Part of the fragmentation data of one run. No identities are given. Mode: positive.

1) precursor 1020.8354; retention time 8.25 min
m_z: [107.0861, 115.0746, 115.1135, 173.1540, 175.1332, 231.1948, 289.2448, 347.2721, 348.2862, 521.3959, 539.4183, 566.3196, 640.7347, 662.3553, 705.3793, 716.7687, 749.4019, 750.1334, 773.5427, 882.4892, 920.6646, 921.7085, 927.5834, 931.8950, 975.1120, 1003.7584, 1016.6815, 1017.4536]
relInt: [4890, 4890, 10000, 9113, 3778, 4444, 9334, 3555, 3334, 3778, 5333, 4221, 4890, 3111, 5556, 4890, 6889, 4221, 4221, 3555, 4890, 4667, 6002, 4890, 4444, 4667, 4890, 4221]

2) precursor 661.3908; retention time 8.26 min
m_z: [137.1317, 144.0787, 190.1210, 195.0555, 213.1193, 221.1373, 249.1704, 268.1607, 281.1016, 283.1112, 289.1620, 321.1694, 321.2820, 331.1799, 339.7150, 366.1507, 405.2422, 434.3098, 541.4086, 542.4090, 573.3293, 581.4719, 582.4918, 583.5187, 596.9269, 623.4603, 648.6855, 659.4118]
relInt: [4311, 5000, 5344, 3963, 4482, 3448, 3963, 3448, 3619, 3963, 3963, 3793, 3619, 4137, 4137, 3619, 3619, 3793, 10000, 4311, 3619, 6207, 6033, 4482, 5344, 3448, 3963, 3448]

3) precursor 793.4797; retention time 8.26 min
m_z: [206.0563, 225.9378, 231.1343, 238.1417, 263.1510, 301.0365, 303.2378, 320.7812, 353.1471, 377.9193, 390.8167, 528.1464, 575.3543, 645.9338, 670.5494, 673.4836, 674.4867, 689.4827, 691.4852, 692.4980, 693.4982, 705.3866, 706.3768, 775.5219, 780.4868, 787.5623, 790.6899, 791.2099]
relInt: [1631, 1348, 1774, 1348, 1631, 1916, 2200, 1491, 1348, 1631, 1845, 1845, 1986, 1561, 3547, 10000, 3122, 1631, 1491, 1631, 3477, 3902, 1561, 1916, 1491, 1561, 1419, 1419]

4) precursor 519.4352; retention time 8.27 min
m_z: [115.1122, 159.1431, 173.1536, 175.1317, 231.1942, 233.1740, 243.1791, 269.7175, 270.2213, 272.1986, 289.2371, 298.7360, 299.2399, 301.2173, 301.7202, 327.7594, 330.2398, 347.2771, 348.2776, 405.3131, 463.3639, 502.8830, 510.8920, 511.3954, 511.8953, 513.3712, 513.8713, 514.3716]
relInt: [1025, 444, 2654, 667, 1876, 815, 938, 1654, 469, 1086, 815, 901, 642, 765, 518, 580, 555, 914, 555, 630, 457, 543, 10000, 5356, 2296, 4653, 1914, 555]

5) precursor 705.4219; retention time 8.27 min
m_z: [142.9402, 178.1123, 187.0956, 193.0471, 228.2057, 239.0844, 255.1657, 255.2271, 265.0999, 269.2445, 283.1155, 285.1292, 327.1974, 341.2447, 359.2180, 365.1316, 405.2962, 422.4017, 522.8640, 585.4337, 586.4348, 587.4410, 604.4561, 605.4511, 625.4916, 626.5249, 702.4871, 703.4869]
relInt: [1066, 710, 680, 651, 976, 917, 769, 769, 1035, 888, 680, 680, 680, 740, 651, 2189, 769, 651, 740, 10000, 2515, 769, 680, 1035, 1597, 680, 1213, 1006]

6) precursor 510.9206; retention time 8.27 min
m_z: [102.0687, 115.1112, 117.0915, 173.1537, 175.1328, 214.1567, 231.1953, 233.1761, 234.1800, 243.1751, 269.7181, 270.2200, 289.2389, 298.7400, 299.2419, 301.2174, 330.2440, 347.2864, 371.0248, 379.3390, 405.3247, 454.3745, 462.3479, 462.8581, 464.8308, 465.8289, 480.3845, 509.3745]
relInt: [2353, 3531, 5128, 10000, 4286, 3614, 7567, 2774, 3025, 3614, 8656, 4622, 3110, 2185, 2017, 2185, 2017, 2353, 2101, 2101, 3697, 2353, 6050, 7650, 6136, 2857, 2942, 2438]

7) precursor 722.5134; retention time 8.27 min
m_z: [105.0305, 132.9913, 179.1300, 210.1114, 217.1346, 227.2008, 230.1590, 234.1272, 240.2448, 241.1424, 251.0475, 256.2275, 309.2078, 310.6639, 314.1393, 315.1161, 357.7349, 380.8933, 393.2415, 407.9241, 512.8743, 625.4890, 626.5232, 642.5120, 643.5115, 644.5182, 647.4755, 719.4641]
relInt: [637, 669, 637, 701, 764, 732, 701, 669, 764, 796, 637, 732, 701, 732, 669, 796, 669, 669, 637, 764, 796, 1338, 2134, 10000, 4683, 1274, 1051, 1051]

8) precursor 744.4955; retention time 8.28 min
m_z: [115.1108, 173.1566, 184.9832, 185.1319, 197.1282, 214.1577, 243.1688, 347.2852, 384.9199, 393.7345, 395.8004, 411.5057, 417.2689, 417.3419, 449.3411, 520.8293, 585.4365, 603.0482, 619.4406, 629.4540, 647.4717, 647.5525, 648.4755, 649.4740, 663.4409, 718.0839, 742.6112, 742.9790]
relInt: [992, 517, 454, 475, 434, 599, 496, 620, 558, 661, 434, 682, 454, 517, 475, 454, 620, 454, 475, 1632, 10000, 682, 3987, 1528, 558, 517, 537, 454]

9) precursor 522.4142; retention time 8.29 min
m_z: [115.1110, 117.0912, 173.1541, 214.1571, 231.1944, 233.1747, 241.1983, 243.1767, 269.7179, 270.2209, 272.1963, 272.7012, 298.7397, 301.2167, 327.7639, 371.2383, 427.3043, 510.8936, 511.3942, 511.8953, 512.3995, 513.3688, 513.8701, 514.3712, 514.8762, 519.4064, 519.9068, 520.4104]
relInt: [4192, 3366, 6839, 1636, 2868, 1636, 1600, 1949, 2391, 1122, 3310, 1233, 1214, 1784, 1306, 1122, 1416, 10000, 9064, 3918, 1655, 8385, 7318, 2317, 2115, 8571, 8147, 2630]

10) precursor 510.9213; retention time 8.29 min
m_z: [115.1113, 117.0928, 173.1529, 174.1558, 175.1323, 193.1374, 214.1541, 231.1951, 233.1742, 235.1810, 241.1981, 243.1757, 251.1853, 269.7198, 272.1968, 273.1881, 289.2438, 291.2199, 298.7422, 347.2777, 356.7774, 385.8059, 405.3250, 462.3538, 462.8561, 464.8316, 465.3347, 480.3937]
relInt: [5317, 3163, 10000, 2699, 2699, 1814, 2953, 5655, 2362, 1519, 2912, 2278, 1856, 6075, 2868, 1350, 2362, 2152, 5442, 2574, 1729, 1603, 3079, 2362, 1898, 3840, 1434, 1814]

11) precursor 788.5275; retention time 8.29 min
m_z: [133.0853, 221.1402, 253.1594, 279.1849, 293.1855, 323.9546, 335.8637, 338.1485, 353.2293, 378.8784, 423.6531, 437.2524, 462.9756, 495.5446, 496.3062, 609.3925, 673.4860, 686.5394, 687.5392, 688.5443, 689.0167, 689.5402, 691.4975, 692.5007, 693.5052, 694.5068, 703.4497, 786.6255]
relInt: [323, 323, 339, 403, 355, 403, 403, 323, 323, 371, 419, 629, 419, 516, 403, 403, 1371, 468, 629, 661, 435, 500, 10000, 3210, 1467, 435, 387, 710]

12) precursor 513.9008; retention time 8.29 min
m_z: [115.1117, 117.0908, 173.1524, 174.1583, 175.1306, 203.1625, 214.1546, 231.1961, 232.1943, 233.1727, 241.1969, 243.1767, 255.1594, 270.2205, 272.1957, 291.2164, 298.7362, 301.2195, 327.7612, 347.2820, 462.3406, 462.8552, 463.3757, 464.8311, 465.3293, 467.3066, 510.8948, 511.3964]
relInt: [5317, 2874, 10000, 2441, 2480, 1890, 2993, 4331, 1299, 3228, 1890, 6143, 1378, 1693, 3896, 2598, 1812, 1497, 2520, 1299, 2401, 2362, 1417, 2598, 1890, 1497, 3938, 5195]

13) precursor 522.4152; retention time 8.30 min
m_z: [115.1120, 116.1142, 117.0909, 173.1534, 175.1325, 185.1341, 214.1544, 231.1943, 233.1767, 234.1776, 243.1752, 269.7188, 272.1959, 298.7374, 299.2437, 301.2171, 347.2773, 510.8923, 511.3939, 511.8942, 512.3956, 513.3708, 513.8714, 514.3668, 519.4056, 519.9058, 520.4069, 520.9048]
relInt: [3923, 1078, 1611, 10000, 1534, 1067, 2144, 3510, 2422, 1011, 2711, 3012, 1444, 1333, 1111, 1911, 1133, 9102, 9467, 3989, 1323, 9312, 4611, 2267, 5667, 5332, 2922, 1011]

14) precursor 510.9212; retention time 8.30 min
m_z: [115.1116, 117.0909, 159.1372, 173.1534, 174.1568, 175.1313, 214.1569, 231.1949, 233.1721, 241.2003, 243.1772, 250.2070, 269.7207, 270.2221, 289.2377, 291.2177, 298.7418, 299.2422, 301.2235, 307.7377, 347.2806, 356.7824, 359.2556, 405.3274, 407.2903, 462.3488, 464.8311, 480.3965]
relInt: [5957, 1714, 983, 10000, 1826, 2612, 2135, 3286, 2612, 2754, 2585, 1152, 3147, 1377, 1545, 1236, 2754, 1265, 1208, 1377, 1770, 1180, 1714, 1630, 1096, 2472, 1461, 1039]

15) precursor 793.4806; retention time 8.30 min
m_z: [125.0053, 218.9959, 223.1474, 231.1373, 239.0890, 253.1087, 265.1089, 269.2405, 270.2483, 278.2621, 330.2614, 338.2799, 360.8703, 455.9989, 457.7811, 458.9288, 670.5440, 673.4871, 674.4868, 675.4951, 685.6768, 691.4935, 692.5012, 693.5028, 694.4949, 695.5383, 791.1984, 791.5739]
relInt: [1005, 1142, 1050, 959, 1279, 1050, 959, 1279, 1873, 959, 959, 1096, 1416, 1005, 1005, 1188, 1964, 10000, 2923, 1507, 1005, 2010, 3561, 1689, 1325, 1050, 1050, 2010]

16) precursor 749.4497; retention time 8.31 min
m_z: [103.0694, 124.0757, 185.1400, 196.1301, 199.1402, 236.0904, 243.1210, 265.1705, 269.2439, 302.6909, 304.6866, 318.8646, 327.7658, 335.8745, 378.8898, 385.8018, 397.1820, 459.2765, 472.8624, 473.9525, 482.8626, 629.4607, 630.4517, 631.4642, 647.4828, 648.4795, 669.5157, 671.5070]
relInt: [2202, 2293, 2110, 2293, 2293, 2293, 2202, 2660, 3028, 2385, 2385, 2751, 2293, 2385, 2202, 2293, 2568, 2202, 2293, 2293, 2751, 10000, 8987, 3578, 2936, 3120, 2660, 2477]

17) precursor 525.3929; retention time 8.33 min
m_z: [115.1098, 117.0925, 119.0995, 173.1539, 174.1557, 185.1376, 214.1544, 215.1616, 231.1988, 243.1740, 273.2057, 312.2166, 313.1920, 330.7415, 340.2464, 357.0958, 369.2690, 509.3772, 513.3641, 513.8698, 514.3697, 514.8714, 515.3815, 518.9041, 521.8813, 522.3840, 522.8868, 523.3794]
relInt: [919, 1063, 747, 862, 1034, 747, 1321, 747, 1321, 2213, 776, 718, 1006, 718, 718, 833, 1150, 747, 2012, 5372, 4512, 1006, 718, 776, 7558, 10000, 5285, 1953]

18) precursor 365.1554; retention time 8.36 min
m_z: [105.0326, 133.0855, 165.0812, 180.0735, 231.1044, 306.8982, 336.2978, 348.8862, 349.2503]
relInt: [9166, 7919, 7919, 10000, 8753, 9166, 9586, 9166, 8753]

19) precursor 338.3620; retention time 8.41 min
m_z: [109.1013, 114.0914, 128.1053, 132.8950, 134.9981, 163.1441, 170.1530, 177.1629, 184.1675, 236.2341, 240.2356, 253.9952, 264.2357, 303.3022, 304.3051, 316.7205, 321.3184, 322.3060]
relInt: [5000, 4750, 5999, 5000, 4750, 5000, 5250, 10000, 5000, 4750, 5000, 5000, 4750, 3998, 8246, 5499, 5499, 5250]

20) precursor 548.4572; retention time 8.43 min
m_z: [115.1106, 117.0916, 173.1534, 189.1599, 233.1752, 241.2014, 252.1449, 266.2626, 276.7253, 277.0760, 281.2482, 283.2857, 291.2154, 299.2452, 327.7551, 356.7992, 390.4511, 415.3216, 424.3365, 463.3617, 500.9229, 531.3906, 539.9140, 540.4164, 540.9186, 541.4148, 542.3854, 542.8980]
relInt: [3535, 1897, 5864, 1164, 1336, 1078, 1035, 949, 1207, 1035, 949, 1250, 1078, 1164, 949, 1854, 949, 1035, 991, 1164, 949, 1078, 9101, 10000, 3148, 1164, 3233, 1595]

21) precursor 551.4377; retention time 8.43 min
m_z: [101.0928, 135.1215, 173.1528, 214.1566, 231.1984, 241.1977, 251.1843, 289.2381, 298.7448, 325.2045, 357.7950, 528.9734, 532.4039, 539.9191, 540.4176, 540.9140, 541.4141, 542.3971, 542.8920, 543.3818, 544.3609, 548.4260, 548.4976, 548.9272, 549.4268, 549.5025, 549.8016, 549.9326]
relInt: [1482, 1543, 3210, 1852, 1852, 1421, 2284, 1543, 2779, 1914, 1482, 1543, 1605, 5926, 6052, 6236, 2038, 2284, 2100, 3952, 1543, 10000, 2038, 9816, 3150, 1729, 1482, 3087]

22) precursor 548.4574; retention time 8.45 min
m_z: [115.1121, 116.1148, 117.0900, 173.1526, 174.1540, 193.1464, 231.1961, 233.1760, 243.1788, 269.7191, 272.6991, 291.2189, 298.7448, 301.2154, 327.7657, 330.2325, 337.1082, 356.7824, 466.3524, 482.3636, 539.9123, 540.4145, 540.9138, 541.4245, 542.1783, 542.3903, 542.8943, 543.3979]
relInt: [563, 432, 865, 3656, 563, 472, 1599, 524, 616, 1533, 537, 511, 1572, 485, 944, 681, 799, 681, 459, 459, 10000, 7166, 1703, 904, 550, 2110, 1166, 550]

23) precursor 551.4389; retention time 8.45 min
m_z: [115.1118, 117.0898, 173.1527, 175.1312, 214.1535, 231.1920, 233.1752, 243.1765, 251.1886, 269.7180, 272.2021, 301.2163, 371.2316, 405.3158, 463.3519, 539.9146, 540.4178, 540.9158, 541.4196, 542.3910, 542.8966, 543.3939, 548.3110, 548.4290, 548.9308, 549.4297, 549.5139, 549.9305]
relInt: [1247, 2633, 3484, 1643, 1388, 2408, 1671, 1161, 1105, 2408, 1133, 1076, 935, 963, 906, 10000, 9975, 3032, 1020, 3626, 3372, 2181, 1190, 6856, 8470, 2521, 1161, 1048]

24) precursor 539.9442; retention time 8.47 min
m_z: [115.1115, 117.0926, 173.1532, 174.1515, 175.1329, 210.1751, 214.1553, 231.1938, 233.1744, 241.1928, 243.1777, 269.7178, 270.2201, 272.1975, 289.2374, 291.2189, 298.7391, 301.7133, 308.2409, 328.2607, 347.2737, 356.7805, 365.2959, 385.8076, 405.3280, 422.3491, 482.3726, 521.4034]
relInt: [4351, 3100, 10000, 1712, 3194, 1296, 2220, 7357, 2082, 2037, 1944, 6896, 1619, 1851, 2778, 2500, 5414, 1250, 1250, 1296, 1990, 1250, 1573, 1851, 2684, 1528, 1758, 1389]

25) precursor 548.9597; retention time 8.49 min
m_z: [115.1117, 117.0903, 173.1534, 175.1329, 231.1960, 233.1755, 243.1772, 269.7194, 270.2213, 272.1965, 272.6968, 289.2369, 298.7418, 299.2399, 301.2173, 327.7608, 330.2365, 347.2806, 356.7812, 405.3214, 463.3619, 539.9120, 540.4141, 540.9156, 541.4152, 542.3897, 542.8943, 543.3935]
relInt: [1919, 1431, 2885, 571, 1199, 1203, 906, 1576, 716, 670, 358, 457, 1112, 457, 784, 1134, 404, 388, 346, 343, 373, 10000, 6505, 2276, 849, 2455, 1982, 929]

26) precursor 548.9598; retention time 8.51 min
m_z: [115.0741, 115.1112, 117.0913, 173.1534, 174.1572, 175.1328, 214.1564, 231.1943, 233.1746, 241.2000, 243.1760, 269.7195, 270.2220, 272.1964, 289.2370, 298.7376, 327.7615, 328.2617, 356.7848, 405.3224, 429.2830, 539.9128, 540.4148, 540.9154, 541.4169, 542.3914, 542.8923, 543.3947]
relInt: [478, 2126, 1122, 4090, 465, 669, 470, 1446, 964, 648, 810, 1475, 690, 424, 947, 1017, 980, 445, 631, 644, 420, 10000, 4990, 2085, 669, 3472, 2338, 648]

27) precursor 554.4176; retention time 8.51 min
m_z: [173.1536, 174.1576, 185.1329, 214.1543, 231.1956, 232.2003, 243.1754, 272.1978, 272.6978, 290.2393, 301.2177, 301.7233, 330.2415, 331.2378, 387.2655, 427.2998, 445.3023, 487.3193, 542.3906, 542.8277, 542.8935, 543.3916, 543.8929, 550.9053, 551.4059, 551.9081, 552.4066, 552.9135]
relInt: [1785, 388, 959, 992, 405, 322, 1661, 612, 827, 339, 827, 314, 380, 314, 322, 322, 314, 314, 2802, 306, 2298, 2364, 1157, 4597, 10000, 6134, 1323, 678]

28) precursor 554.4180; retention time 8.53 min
m_z: [115.1120, 116.1145, 117.0916, 173.1536, 174.1559, 185.1339, 214.1524, 231.1994, 233.1754, 243.1751, 272.1961, 272.6974, 289.2358, 301.2198, 330.2408, 369.2686, 371.2347, 389.2513, 542.3890, 542.8928, 543.3915, 543.8909, 544.3951, 550.9050, 551.4050, 551.9089, 552.4091, 552.4748]
relInt: [712, 380, 601, 1147, 419, 348, 942, 395, 324, 578, 783, 712, 269, 411, 475, 309, 277, 253, 1939, 2135, 1353, 411, 411, 5917, 10000, 6605, 1306, 285]

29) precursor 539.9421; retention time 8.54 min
m_z: [115.1108, 117.0913, 118.0954, 173.1534, 174.1559, 175.1352, 185.1325, 214.1533, 231.1942, 232.1973, 233.1753, 241.2006, 243.1772, 269.7188, 270.2203, 272.1981, 289.2361, 298.7406, 299.2418, 301.2172, 307.2475, 327.7576, 347.2751, 356.7868, 357.2829, 406.3261, 463.3601, 538.4296]
relInt: [5030, 1888, 925, 10000, 1252, 1464, 1772, 1233, 5047, 809, 2543, 1387, 1560, 4683, 1965, 925, 1888, 3545, 1329, 1214, 1252, 2196, 1002, 1021, 848, 809, 790, 1156]

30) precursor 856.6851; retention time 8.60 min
m_z: [98.9197, 115.0831, 199.1691, 200.1883, 213.1105, 227.2002, 228.2074, 243.1440, 255.2310, 283.2647, 294.1871, 295.2349, 321.2726, 335.8927, 391.7762, 402.2739, 440.3299, 440.9308, 450.0873, 519.3195, 532.6609, 564.3907, 575.3684, 680.0554, 828.8930, 851.6221, 854.6324, 854.6903]
relInt: [1226, 1078, 7943, 981, 981, 10000, 1667, 1128, 981, 2010, 981, 981, 1275, 1030, 981, 1275, 1078, 1030, 981, 1078, 1030, 1030, 1177, 1275, 1030, 1030, 1618, 1813]

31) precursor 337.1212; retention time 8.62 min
m_z: [107.9665, 114.0893, 158.0425, 242.2120, 317.0286, 320.2866, 335.0409]
relInt: [10000, 6561, 6561, 6561, 5939, 7189, 6250]

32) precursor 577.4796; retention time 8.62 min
m_z: [115.1093, 117.0912, 123.9452, 163.0757, 173.1535, 203.1642, 214.1539, 233.1767, 255.2345, 269.7194, 289.1588, 298.7401, 321.1910, 325.8828, 336.7681, 422.3653, 424.3288, 487.3033, 568.9330, 569.4343, 569.5181, 571.4070, 571.9229, 572.7300, 572.8766, 573.4135, 575.4478, 575.9576]
relInt: [1833, 2252, 1362, 1100, 2408, 1519, 1204, 1204, 1204, 1781, 1100, 1309, 1362, 1204, 1309, 1204, 1362, 1152, 10000, 5549, 1362, 3298, 2199, 1309, 1152, 1623, 1833, 2932]

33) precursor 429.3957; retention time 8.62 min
m_z: [107.9644, 116.0793, 155.0921, 183.1106, 192.9446, 214.1045, 223.1613, 226.9559, 309.2703, 315.9781, 319.1028, 329.1534, 393.3435, 410.4340, 411.3649, 411.4093, 427.1963]
relInt: [7503, 7142, 7858, 8574, 7503, 6787, 8213, 10000, 6787, 6787, 6787, 8929, 5000, 6787, 7858, 7858, 7142]

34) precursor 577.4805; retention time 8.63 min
m_z: [115.1118, 117.0914, 173.1542, 175.1347, 214.1538, 231.1899, 250.9026, 269.7212, 270.2235, 270.7291, 298.7416, 299.2379, 327.7603, 330.2362, 347.2817, 348.2845, 371.2452, 405.3229, 463.3639, 568.9313, 569.4381, 569.9395, 570.4336, 571.4088, 571.9180, 572.4128, 575.3969, 575.4392]
relInt: [1710, 1653, 2410, 869, 756, 924, 840, 1008, 953, 756, 1821, 1541, 1008, 1008, 953, 1233, 1065, 1008, 869, 10000, 9832, 2886, 1176, 4176, 2241, 1569, 1401, 1037]

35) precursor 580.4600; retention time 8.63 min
m_z: [115.1111, 117.0901, 173.1554, 174.1562, 214.1541, 231.1927, 244.1713, 261.2046, 269.7177, 289.2419, 291.2128, 298.7385, 347.2834, 369.7928, 371.2432, 429.2809, 504.3553, 521.3967, 568.9325, 569.4367, 569.9365, 570.4334, 571.4130, 571.9103, 577.4482, 577.9500, 578.4492, 578.9528]
relInt: [2109, 2433, 1811, 892, 1243, 838, 757, 1162, 1162, 946, 973, 1568, 1649, 784, 838, 1027, 865, 1027, 3189, 5352, 2757, 946, 3894, 1594, 7646, 10000, 4567, 1838]

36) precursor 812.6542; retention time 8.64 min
m_z: [123.9407, 171.0047, 171.1363, 199.1706, 200.1753, 227.2013, 228.2047, 230.2103, 233.1730, 234.8549, 251.1893, 283.2591, 287.1640, 289.1755, 299.0562, 313.1992, 315.9107, 325.2010, 331.2197, 342.1599, 365.1341, 367.2395, 406.2554, 577.3589, 621.3721, 651.4431, 659.4445, 805.8916]
relInt: [1062, 974, 1062, 5400, 930, 10000, 1593, 930, 1018, 841, 930, 885, 1018, 841, 885, 1637, 1106, 1151, 1018, 841, 974, 841, 841, 885, 841, 974, 930, 1018]

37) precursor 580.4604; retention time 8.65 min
m_z: [115.1112, 116.1193, 117.0911, 173.1534, 174.1563, 231.1956, 233.1735, 243.1730, 269.7216, 270.2232, 272.1928, 298.7419, 301.7192, 327.7604, 369.2636, 405.3225, 568.9340, 569.4371, 569.9362, 570.4326, 571.4109, 571.9133, 572.4169, 577.4479, 577.9507, 578.4478, 578.9516]
relInt: [1794, 310, 479, 2560, 549, 1169, 386, 392, 1513, 561, 508, 316, 345, 380, 310, 292, 2765, 3155, 1853, 690, 1894, 1642, 456, 7166, 10000, 3742, 982]

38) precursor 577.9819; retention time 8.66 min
m_z: [115.1120, 117.0897, 173.1534, 174.1576, 175.1287, 231.1964, 232.1949, 233.1745, 241.1998, 243.1735, 269.7201, 270.2185, 272.1945, 289.2376, 291.2143, 298.7425, 301.2185, 327.7613, 330.2399, 356.7816, 385.7997, 405.3170, 568.9357, 569.4375, 569.9385, 570.4458, 571.4105, 571.9125]
relInt: [3493, 1931, 5442, 1007, 574, 2401, 1055, 904, 556, 669, 2476, 772, 876, 791, 659, 1158, 810, 734, 688, 631, 556, 669, 10000, 9263, 2515, 1704, 4858, 2495]

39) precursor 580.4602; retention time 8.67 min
m_z: [115.1118, 117.0907, 173.1531, 175.1331, 231.1942, 232.1973, 233.1732, 243.1760, 269.7198, 270.2212, 272.1975, 289.2361, 298.7400, 299.2403, 301.2186, 330.2383, 347.2787, 568.9340, 569.4370, 569.9363, 570.4365, 571.4119, 571.9150, 572.4146, 577.4474, 577.9484, 578.4501, 578.9516]
relInt: [1104, 1125, 4142, 800, 1442, 523, 1029, 1174, 1205, 699, 972, 691, 1064, 488, 515, 849, 431, 2859, 4168, 2242, 787, 3130, 1821, 849, 9329, 10000, 5082, 1657]

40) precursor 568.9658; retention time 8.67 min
m_z: [115.1110, 117.0907, 159.1345, 173.1539, 175.1309, 185.1350, 214.1567, 231.1954, 232.1793, 233.1749, 241.1995, 243.1748, 251.1838, 269.7187, 270.2200, 272.1944, 289.2376, 298.7372, 299.2428, 301.2165, 327.7634, 328.2642, 330.7443, 356.7801, 385.8056, 386.8006, 405.3217, 415.3299]
relInt: [5638, 2101, 1210, 10000, 1847, 1370, 3885, 4236, 1561, 5605, 2515, 2038, 1274, 6591, 1592, 3090, 2930, 3503, 1401, 1783, 3694, 1815, 1465, 1210, 1433, 1242, 1656, 1274]

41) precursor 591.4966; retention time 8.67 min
m_z: [106.9442, 115.1130, 173.1558, 249.1537, 253.1688, 272.1998, 277.9173, 290.2312, 302.8605, 310.8286, 313.2589, 321.9644, 370.7913, 399.9088, 435.8316, 568.9181, 579.8962, 580.4059, 580.9282, 582.9593, 583.9432, 584.4940, 586.9094, 587.9182, 588.4112, 589.4135, 589.8831, 589.9258]
relInt: [4211, 4386, 10000, 6317, 4736, 4386, 4036, 4386, 3333, 4211, 3333, 3683, 3683, 4561, 3859, 4386, 4386, 4386, 3508, 6139, 5439, 3683, 4211, 6489, 6667, 4386, 7367, 3683]

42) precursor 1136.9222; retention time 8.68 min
m_z: [115.1174, 117.0914, 173.1520, 231.1945, 274.8599, 289.2498, 347.2797, 407.8036, 425.2381, 463.1936, 524.8253, 582.9281, 966.5693, 996.6043, 1010.1127, 1120.8174, 1134.5537]
relInt: [10000, 5251, 9752, 4500, 5751, 5500, 5000, 4752, 4752, 5500, 5251, 5751, 5251, 4752, 4752, 4252, 4752]

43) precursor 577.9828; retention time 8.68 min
m_z: [115.1110, 117.0910, 173.1533, 174.1563, 175.1330, 214.1540, 231.1951, 233.1757, 241.1992, 269.7196, 270.2206, 272.1959, 289.2361, 298.7395, 299.2415, 301.2154, 327.7619, 328.2619, 347.2758, 356.7807, 568.9350, 569.4355, 569.9377, 570.4309, 571.4117, 571.9150, 572.4152]
relInt: [1767, 1655, 6198, 547, 593, 735, 1681, 1175, 536, 1685, 802, 756, 700, 2048, 593, 674, 924, 460, 506, 638, 10000, 8519, 3166, 771, 3656, 2589, 868]

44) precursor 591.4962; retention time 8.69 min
m_z: [117.0902, 159.1389, 173.1526, 176.1436, 231.1939, 249.1608, 275.1664, 280.6915, 287.6929, 289.2411, 304.1834, 309.2111, 337.1118, 351.2625, 388.2736, 424.2585, 456.3724, 488.3740, 552.6581, 570.1817, 579.9020, 582.9464, 583.4550, 587.9055, 588.4092, 588.9125, 589.4123, 589.8996]
relInt: [3712, 2268, 3093, 2577, 2165, 3093, 2268, 2268, 2888, 3815, 2372, 3815, 3197, 2372, 2268, 2577, 2372, 2372, 2372, 2268, 3917, 4433, 4433, 5362, 10000, 7117, 6185, 2372]

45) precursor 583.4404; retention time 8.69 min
m_z: [115.1117, 117.0902, 173.1522, 214.1559, 231.1959, 233.1732, 243.1741, 272.1978, 301.2184, 301.7193, 311.2211, 330.2385, 330.7459, 429.2845, 430.2833, 571.4115, 571.9133, 572.4125, 572.9145, 579.9258, 580.4276, 580.9292, 581.4310, 581.9350]
relInt: [452, 326, 856, 467, 628, 277, 1036, 511, 287, 297, 282, 526, 233, 258, 233, 1489, 1377, 739, 379, 7913, 10000, 6982, 2471, 560]

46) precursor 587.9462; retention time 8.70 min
m_z: [115.1094, 129.9819, 146.0469, 171.1372, 173.1497, 211.0248, 212.2319, 230.1740, 231.1925, 247.0470, 251.1639, 269.8692, 281.1847, 338.2213, 339.1543, 342.7630, 420.9154, 467.9980, 500.1577, 569.4271, 579.3961, 580.7552, 582.0735, 582.4430, 582.9596, 583.4520, 585.4374, 585.8979]
relInt: [4475, 2763, 3421, 2763, 4475, 3816, 2894, 2894, 4867, 3158, 2763, 2763, 2631, 3025, 2894, 2894, 3290, 3158, 2763, 2894, 10000, 3025, 2763, 3025, 7234, 3684, 3816, 3158]

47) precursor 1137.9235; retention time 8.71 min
m_z: [115.0703, 115.1108, 173.1494, 231.1930, 265.9577, 348.2769, 405.2820, 837.8405, 1119.8092, 1135.2996]
relInt: [6562, 10000, 5625, 5312, 6562, 5938, 5938, 5938, 5625, 5000]

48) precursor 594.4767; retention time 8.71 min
m_z: [115.1108, 173.1521, 192.8030, 227.2003, 228.2042, 234.1849, 307.7481, 426.3661, 518.7033, 563.0735, 568.9327, 569.4254, 569.7926, 569.9160, 571.4101, 572.8911, 582.1121, 582.9499, 583.3599, 583.4489, 583.9477, 584.9553, 590.8923, 591.3910, 591.4659, 591.9628, 592.4684, 592.9615]
relInt: [972, 1377, 972, 2510, 1255, 972, 972, 972, 1175, 1012, 1457, 1377, 1012, 1134, 972, 1215, 1012, 2470, 1175, 2430, 1417, 972, 1053, 1296, 7655, 10000, 6277, 3037]

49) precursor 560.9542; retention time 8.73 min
m_z: [115.0735, 115.1112, 116.1155, 117.0911, 129.0407, 145.1233, 160.1613, 173.1527, 174.1553, 175.1317, 203.1656, 231.1895, 233.1749, 249.1561, 251.1828, 261.2064, 289.2374, 291.2135, 340.1729, 349.2576, 425.3106, 465.3398, 541.4017, 550.8755, 551.3774, 553.3453, 553.9185, 558.3884]
relInt: [1478, 1514, 845, 5244, 810, 951, 951, 10000, 1267, 3169, 1091, 1127, 2113, 1232, 880, 1584, 986, 3416, 810, 1584, 1127, 2429, 810, 880, 1936, 1549, 1338, 810]

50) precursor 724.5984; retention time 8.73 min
m_z: [96.0869, 161.0860, 177.1107, 185.1481, 199.1684, 200.1695, 204.0774, 215.1615, 227.1995, 228.2048, 229.2128, 250.1598, 253.8746, 263.2379, 277.2116, 311.1861, 322.2889, 336.8552, 341.2151, 365.1353, 389.2498, 405.3180, 418.2723, 539.8890, 591.8854, 596.8973, 655.4321, 681.4142]
relInt: [1066, 1066, 965, 1218, 7055, 2080, 1776, 1015, 10000, 2740, 1066, 1066, 1117, 965, 1066, 965, 1574, 965, 1066, 1421, 1066, 1167, 1167, 1015, 1066, 1117, 1167, 1015]

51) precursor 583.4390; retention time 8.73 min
m_z: [115.1093, 117.0907, 173.1549, 214.1548, 215.1391, 231.1954, 243.1765, 272.1979, 272.6977, 301.2169, 301.7228, 330.7390, 429.2756, 430.2820, 485.3480, 487.3260, 571.4110, 571.9144, 572.4137, 573.3948, 579.9244, 580.4277, 580.9277, 581.4282, 581.9329]
relInt: [481, 208, 1761, 613, 230, 618, 519, 498, 640, 563, 235, 235, 262, 202, 224, 246, 1733, 2029, 875, 290, 5669, 10000, 5603, 1903, 782]

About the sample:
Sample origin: Homo sapiens
Acquired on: maXis
Study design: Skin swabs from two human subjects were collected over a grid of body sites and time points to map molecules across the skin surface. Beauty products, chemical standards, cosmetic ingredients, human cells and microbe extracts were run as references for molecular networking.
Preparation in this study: Skin swab extracts analysed by LC-MS/MS on a Bruker maXis qTOF; reference samples (standards, microbial cultures) run in the same way.
Run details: material: skin swab
Project: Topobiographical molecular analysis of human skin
